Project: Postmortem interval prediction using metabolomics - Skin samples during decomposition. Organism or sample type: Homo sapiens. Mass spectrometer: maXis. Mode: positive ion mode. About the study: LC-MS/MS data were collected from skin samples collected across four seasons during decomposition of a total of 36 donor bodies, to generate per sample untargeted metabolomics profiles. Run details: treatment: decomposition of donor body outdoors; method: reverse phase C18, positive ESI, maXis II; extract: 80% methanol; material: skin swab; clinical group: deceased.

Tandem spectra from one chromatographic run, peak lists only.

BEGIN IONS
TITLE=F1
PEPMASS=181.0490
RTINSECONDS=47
181.0450 999
119.0482 186
88.9271 170
105.0309 165
159.9282 152
140.9506 130
159.9558 125
137.0612 109
157.9826 104
131.9783 101
97.9682 99
END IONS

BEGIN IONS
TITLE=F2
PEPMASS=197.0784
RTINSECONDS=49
197.0784 999
135.0479 144
178.9989 132
163.0806 130
179.1098 127
END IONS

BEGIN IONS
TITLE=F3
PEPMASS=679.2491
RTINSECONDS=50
365.1359 999
337.1056 385
366.1410 133
338.1122 120
367.1433 62
365.0660 61
339.1118 28
450.2676 22
END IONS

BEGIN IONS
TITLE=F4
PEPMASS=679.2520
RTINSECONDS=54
365.1335 999
337.0979 344
366.1322 160
338.1096 158
337.0437 39
367.1124 33
340.1049 25
163.0733 22
465.0573 21
263.0786 21
319.3501 21
338.0615 21
229.9829 20
END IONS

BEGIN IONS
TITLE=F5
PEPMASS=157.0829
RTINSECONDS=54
157.0823 999
99.0697 89
109.0541 87
113.0580 84
121.1031 57
END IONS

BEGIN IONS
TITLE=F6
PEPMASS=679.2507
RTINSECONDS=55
365.1347 999
337.1054 564
366.1427 320
338.1065 114
337.0533 97
367.1547 65
279.0318 29
367.1003 29
241.0382 27
233.2001 25
366.0289 24
538.0465 24
281.0972 23
339.0940 23
458.1481 23
366.7391 22
366.0780 21
528.0065 21
363.1776 21
381.2411 21
END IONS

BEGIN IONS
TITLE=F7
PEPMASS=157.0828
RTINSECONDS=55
157.0853 999
116.0323 113
99.0393 104
139.0717 101
END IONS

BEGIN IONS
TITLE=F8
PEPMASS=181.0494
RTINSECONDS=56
123.0154 999
124.0511 877
155.0605 756
107.0865 524
159.9615 146
END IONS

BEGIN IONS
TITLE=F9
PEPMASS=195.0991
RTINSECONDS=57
149.0478 999
151.1069 901
177.0442 852
161.0075 753
153.0454 590
167.0670 590
191.0569 573
177.1103 557
179.0529 442
END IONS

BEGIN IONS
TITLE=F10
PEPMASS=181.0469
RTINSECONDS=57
181.0454 999
85.1028 426
131.0370 349
163.1545 178
163.1756 85
END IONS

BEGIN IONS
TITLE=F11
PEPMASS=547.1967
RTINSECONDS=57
337.1099 999
338.1081 450
337.0573 163
233.0700 124
365.1237 117
138.0629 97
149.0581 92
317.0511 83
157.0952 72
338.0609 72
105.0400 64
247.0833 61
336.9879 60
179.0235 57
271.0291 54
375.1236 52
329.0095 47
345.1902 47
337.9173 45
339.1098 44
316.1383 42
338.0046 38
521.7892 32
311.2701 30
233.0982 26
319.7156 24
328.9496 24
369.2360 21
END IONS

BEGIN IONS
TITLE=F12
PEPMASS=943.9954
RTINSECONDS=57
943.9880 999
337.1042 135
175.0190 93
437.0869 91
211.0943 89
529.0768 87
548.9539 86
677.9139 78
759.0060 78
319.9168 77
466.9157 77
902.0275 73
591.3607 71
539.1523 67
599.0509 66
719.8564 64
221.9714 58
534.7024 58
753.2821 58
676.9670 57
199.1054 55
350.9628 55
868.6895 49
930.7538 49
580.8993 47
685.1207 46
END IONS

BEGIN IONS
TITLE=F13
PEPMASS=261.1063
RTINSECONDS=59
261.1030 999
216.1051 123
163.0732 114
183.1337 103
101.0506 92
233.0668 89
188.0789 69
225.1518 57
END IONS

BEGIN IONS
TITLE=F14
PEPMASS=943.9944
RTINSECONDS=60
943.9932 999
940.9747 93
516.3661 76
726.2203 72
336.9726 67
621.1908 66
677.9984 64
257.1447 61
612.9779 60
195.0759 57
311.9956 57
563.9760 57
619.0506 57
501.9749 48
554.0571 48
902.9761 48
872.7128 45
321.1129 43
902.0138 39
922.9440 39
440.8827 34
611.1575 34
797.2034 33
566.9755 28
665.1603 25
END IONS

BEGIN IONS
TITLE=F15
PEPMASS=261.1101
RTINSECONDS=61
105.0316 999
225.1120 656
154.0660 617
213.0608 538
207.0600 500
259.1082 431
99.0767 421
191.0438 392
223.1483 392
259.0110 362
245.2250 323
237.0667 304
END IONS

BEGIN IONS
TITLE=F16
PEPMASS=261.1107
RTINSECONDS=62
261.1075 999
199.0772 111
220.9550 95
176.0839 87
235.1012 80
115.0811 70
251.0596 70
END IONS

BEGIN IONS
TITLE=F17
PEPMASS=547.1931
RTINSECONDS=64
337.1027 999
338.1078 338
233.0745 217
365.1241 125
338.0630 109
339.1125 101
337.0377 71
405.2748 50
338.1615 45
151.9819 43
239.1316 42
339.0653 42
270.1097 38
329.2084 35
363.2842 35
383.9913 35
312.0905 34
365.0351 33
531.1063 29
481.1678 25
530.2906 21
END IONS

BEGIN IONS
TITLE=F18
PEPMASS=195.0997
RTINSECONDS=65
195.0989 999
179.0863 158
105.0342 136
188.8441 134
94.0527 101
117.0903 99
167.1006 86
END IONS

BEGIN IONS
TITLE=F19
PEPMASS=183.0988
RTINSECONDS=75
183.0992 999
159.9540 53
169.0870 53
159.9749 47
118.9423 41
164.0838 23
148.9780 16
END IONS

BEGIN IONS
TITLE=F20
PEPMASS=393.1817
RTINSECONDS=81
233.0786 999
183.0979 201
193.0601 127
234.0741 111
327.1543 111
233.0015 109
235.0001 107
113.1335 94
369.2579 92
149.0247 80
330.1789 80
235.1036 78
242.0416 76
277.1328 68
195.1147 40
END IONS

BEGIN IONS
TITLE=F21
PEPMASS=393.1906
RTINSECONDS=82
233.0821 999
233.0426 292
183.0984 142
188.1046 142
303.0395 110
223.0472 108
285.1772 100
234.0520 93
234.0330 87
217.0738 86
378.1596 84
235.0742 77
278.8396 77
365.2503 77
234.0873 66
348.1856 66
257.9727 65
164.9273 63
294.1438 63
337.0767 63
212.0117 59
223.0912 54
219.0694 52
230.0642 51
391.1225 49
END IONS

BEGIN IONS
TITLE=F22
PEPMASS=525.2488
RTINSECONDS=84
365.1349 999
366.1354 131
338.1126 124
337.1136 97
183.0999 80
367.1457 71
357.1610 69
337.0877 65
349.0842 64
249.0766 59
275.0607 59
506.1645 55
278.2168 52
362.1227 52
369.0875 52
368.1375 51
255.0969 49
211.1024 46
361.8174 46
283.3288 44
381.2241 41
364.9589 39
366.0645 39
508.8723 39
328.9939 38
370.0430 38
413.1907 38
359.2161 37
465.0428 31
522.9184 24
END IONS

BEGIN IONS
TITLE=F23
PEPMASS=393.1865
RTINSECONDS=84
233.0772 999
234.0799 161
195.1070 108
183.1003 95
98.9868 80
221.0665 79
192.9020 77
297.2395 75
149.0234 65
247.0852 62
235.0766 61
373.1297 56
327.2232 54
367.0844 52
351.1342 51
304.0838 47
231.0863 44
327.1045 42
277.0378 40
359.1667 35
329.1641 34
358.8575 32
84.9616 26
END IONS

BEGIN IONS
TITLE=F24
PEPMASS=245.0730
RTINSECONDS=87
245.0697 999
217.0683 482
188.1100 305
227.0482 220
174.0215 198
199.0611 184
237.0462 181
203.9142 170
218.0835 166
228.0592 152
227.0887 138
219.0782 131
184.1004 78
217.1854 46
END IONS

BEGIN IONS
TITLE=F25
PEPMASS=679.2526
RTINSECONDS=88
365.1372 999
337.1045 499
366.1408 240
338.0997 134
337.0273 44
338.0577 38
367.1433 37
323.0196 34
243.0870 30
162.9946 28
336.9546 28
233.0844 26
367.1920 25
366.9995 23
394.0900 22
371.2069 21
END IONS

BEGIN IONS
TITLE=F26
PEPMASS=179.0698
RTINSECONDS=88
179.0693 999
137.0476 326
END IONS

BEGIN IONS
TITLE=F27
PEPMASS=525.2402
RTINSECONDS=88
365.1310 999
366.1444 343
337.1082 273
365.0658 103
365.0363 88
339.1132 82
477.1137 80
247.0431 76
366.1115 72
189.0432 66
367.1470 65
365.0006 63
233.0753 61
482.3217 57
175.0329 55
482.9326 49
501.2885 47
523.3026 45
338.1148 44
401.1035 44
329.0068 42
372.1672 40
481.2467 37
339.2813 32
317.8844 31
523.1547 26
217.1223 24
390.3005 21
END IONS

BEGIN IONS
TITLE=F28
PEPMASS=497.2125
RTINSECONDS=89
337.1060 999
339.1113 124
338.1119 115
164.9200 22
203.0190 22
480.2660 22
333.1344 20
END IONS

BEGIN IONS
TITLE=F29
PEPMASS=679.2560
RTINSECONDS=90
365.1326 999
337.1051 415
366.1371 239
338.1072 107
338.0708 41
339.1053 31
365.0205 23
367.0350 23
367.0692 20
END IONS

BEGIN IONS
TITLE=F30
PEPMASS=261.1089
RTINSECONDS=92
243.0557 999
END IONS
